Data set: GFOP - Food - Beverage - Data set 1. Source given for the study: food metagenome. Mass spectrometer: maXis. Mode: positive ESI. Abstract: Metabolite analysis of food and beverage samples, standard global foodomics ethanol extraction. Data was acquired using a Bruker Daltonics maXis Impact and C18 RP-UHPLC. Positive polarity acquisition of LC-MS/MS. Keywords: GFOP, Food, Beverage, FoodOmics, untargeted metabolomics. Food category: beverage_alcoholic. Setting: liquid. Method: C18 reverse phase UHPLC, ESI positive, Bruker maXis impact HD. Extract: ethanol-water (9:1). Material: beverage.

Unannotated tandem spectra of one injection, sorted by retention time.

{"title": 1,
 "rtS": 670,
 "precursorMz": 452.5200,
 "peaks": {"187.0390": 14,"188.0410": 2,"226.2541": 3,"256.2648": 2,"436.4861": 3,"452.5192": 100}}

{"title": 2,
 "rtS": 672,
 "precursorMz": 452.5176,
 "peaks": {"187.0362": 13,"214.2525": 2,"230.2499": 3,"242.2854": 2,"254.2862": 5,"436.4896": 3,"452.5201": 100}}

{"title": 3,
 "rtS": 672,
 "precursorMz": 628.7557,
 "peaks": {"190.9037": 7,"203.0524": 7,"365.1126": 19,"628.7584": 100}}

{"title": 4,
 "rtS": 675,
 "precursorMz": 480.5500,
 "peaks": {"203.0478": 3,"478.5350": 11,"480.5530": 100}}

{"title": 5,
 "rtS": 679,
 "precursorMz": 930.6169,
 "peaks": {"99.0819": 6,"157.1231": 3,"190.9016": 3,"365.1101": 12,"366.1146": 3,"417.2469": 6,"475.2940": 7,"533.3370": 5,"591.3827": 4,"649.4191": 9,"707.4584": 5,"708.4713": 3,"765.5018": 5,"823.5402": 5,"881.5640": 4,"928.1276": 5,"928.6433": 6,"930.6182": 100}}

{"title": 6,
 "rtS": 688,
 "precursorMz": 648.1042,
 "peaks": {"337.1067": 20,"338.1088": 6,"341.3090": 4,"365.1093": 6,"409.2648": 4,"438.2858": 5,"438.8043": 4,"632.0785": 5,"632.4249": 6,"645.5407": 37,"646.5480": 16,"648.1050": 100}}

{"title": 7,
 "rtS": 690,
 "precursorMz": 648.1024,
 "peaks": {"117.0942": 5,"337.1067": 21,"365.1075": 4,"389.2610": 4,"438.2924": 4,"487.3312": 4,"645.5407": 34,"646.5456": 20,"648.1025": 100}}

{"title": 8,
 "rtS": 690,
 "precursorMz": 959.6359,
 "peaks": {"87.0452": 3,"200.1209": 6,"206.1479": 3,"258.1676": 4,"365.1037": 4,"475.2859": 8,"533.3290": 7,"649.4131": 9,"707.4503": 7,"708.4716": 3,"765.4948": 4,"823.5436": 6,"824.5469": 4,"881.5732": 5,"957.1473": 5,"957.6494": 4,"959.6381": 100}}

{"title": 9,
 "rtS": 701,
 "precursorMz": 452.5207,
 "peaks": {"187.0382": 16,"226.2506": 3,"242.2874": 3,"254.2898": 6,"436.4925": 5,"452.5201": 100}}

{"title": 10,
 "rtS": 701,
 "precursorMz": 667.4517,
 "peaks": {"311.2950": 6,"365.1068": 16,"366.1061": 4,"394.2578": 5,"417.2503": 4,"464.5179": 5,"481.3057": 4,"492.5539": 6,"505.3369": 5,"510.3189": 4,"651.4291": 7,"651.7734": 4,"667.4463": 100}}

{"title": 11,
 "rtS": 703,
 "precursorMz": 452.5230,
 "peaks": {"187.0369": 17,"205.0473": 4,"226.2535": 3,"254.2878": 4,"452.5185": 100}}

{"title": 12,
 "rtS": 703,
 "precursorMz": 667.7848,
 "peaks": {"117.0920": 5,"203.0567": 8,"311.2945": 5,"365.1051": 22,"438.2873": 6,"452.2919": 5,"591.3724": 5,"667.7863": 100}}

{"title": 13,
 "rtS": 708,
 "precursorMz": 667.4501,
 "peaks": {"311.2941": 11,"365.1063": 27,"440.2040": 8,"464.5200": 6,"492.5482": 8,"495.2681": 20,"496.2703": 22,"497.2706": 9,"505.3373": 6,"552.3255": 24,"608.3920": 18,"609.3901": 10,"651.4283": 7,"664.4704": 6,"667.4513": 100}}

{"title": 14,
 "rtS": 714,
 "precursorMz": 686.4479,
 "peaks": {"132.9892": 4,"365.1095": 8,"423.2593": 9,"481.3076": 4,"533.3176": 4,"591.3731": 7,"649.4158": 6,"670.7806": 7,"671.1112": 8,"671.4464": 6,"684.4600": 5,"686.4482": 100}}

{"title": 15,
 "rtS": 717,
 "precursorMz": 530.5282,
 "peaks": {"185.0452": 4,"203.0532": 10,"365.1032": 30,"366.1109": 6,"530.5269": 100}}

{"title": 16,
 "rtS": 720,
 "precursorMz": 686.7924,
 "peaks": {"365.1030": 7,"423.2630": 6,"481.3183": 5,"481.8024": 4,"525.3381": 5,"670.7833": 6,"683.4393": 6,"686.7988": 100}}

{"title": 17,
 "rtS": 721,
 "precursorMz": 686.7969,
 "peaks": {"117.0907": 4,"365.1112": 8,"423.2646": 5,"591.3827": 4,"670.7785": 6,"671.1180": 5,"679.4574": 5,"686.7996": 100}}

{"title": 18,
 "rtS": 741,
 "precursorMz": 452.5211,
 "peaks": {"162.0508": 5,"187.0376": 16,"254.2843": 5,"365.1044": 6,"452.5195": 100}}

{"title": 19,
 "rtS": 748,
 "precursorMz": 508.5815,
 "peaks": {"135.0036": 2,"254.2858": 1,"256.2593": 2,"270.3153": 2,"284.2980": 2,"365.1013": 1,"506.5340": 7,"508.5807": 100}}

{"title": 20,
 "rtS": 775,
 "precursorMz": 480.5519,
 "peaks": {"226.2604": 1,"228.2698": 1,"242.2875": 1,"254.2834": 1,"256.2991": 1,"270.3159": 1,"464.5250": 1,"478.5361": 1,"480.5515": 100}}

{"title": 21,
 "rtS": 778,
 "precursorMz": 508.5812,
 "peaks": {"135.0043": 2,"207.0244": 2,"228.2362": 3,"238.2559": 2,"256.2640": 12,"256.3018": 3,"284.2984": 3,"366.1015": 2,"492.5518": 2,"505.3358": 2,"506.5366": 6,"506.5665": 9,"508.5821": 100}}

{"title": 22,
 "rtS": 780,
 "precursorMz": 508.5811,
 "peaks": {"135.0043": 4,"228.2336": 4,"256.2657": 12,"270.3117": 2,"282.3237": 2,"284.3001": 3,"464.5218": 2,"492.5505": 3,"506.5589": 9,"508.5824": 100}}

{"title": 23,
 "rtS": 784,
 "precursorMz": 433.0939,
 "peaks": {"90.9784": 7,"158.9670": 5,"184.9815": 5,"185.0433": 17,"203.0538": 50,"204.0537": 6,"365.1070": 100,"366.1105": 17,"367.1127": 5,"431.2502": 5}}

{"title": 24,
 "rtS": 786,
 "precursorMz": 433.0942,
 "peaks": {"90.9791": 2,"104.9933": 2,"158.9661": 4,"185.0429": 19,"203.0531": 48,"204.0575": 4,"365.1063": 100,"366.1101": 15}}

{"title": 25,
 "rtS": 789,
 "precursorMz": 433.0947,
 "peaks": {"90.9769": 10,"158.9645": 21,"177.0129": 4,"184.8884": 10,"185.0428": 19,"203.0533": 48,"221.0641": 2,"226.9522": 12,"252.8786": 3,"267.0478": 10,"365.0419": 3,"365.1062": 100,"366.1120": 13,"367.1190": 3}}

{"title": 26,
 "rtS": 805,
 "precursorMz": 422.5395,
 "peaks": {"131.0008": 90,"149.0132": 100,"167.0239": 40,"331.9543": 21,"415.9734": 25}}

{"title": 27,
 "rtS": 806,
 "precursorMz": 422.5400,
 "peaks": {"131.0056": 35,"149.0117": 100,"167.0233": 43,"292.8956": 16}}
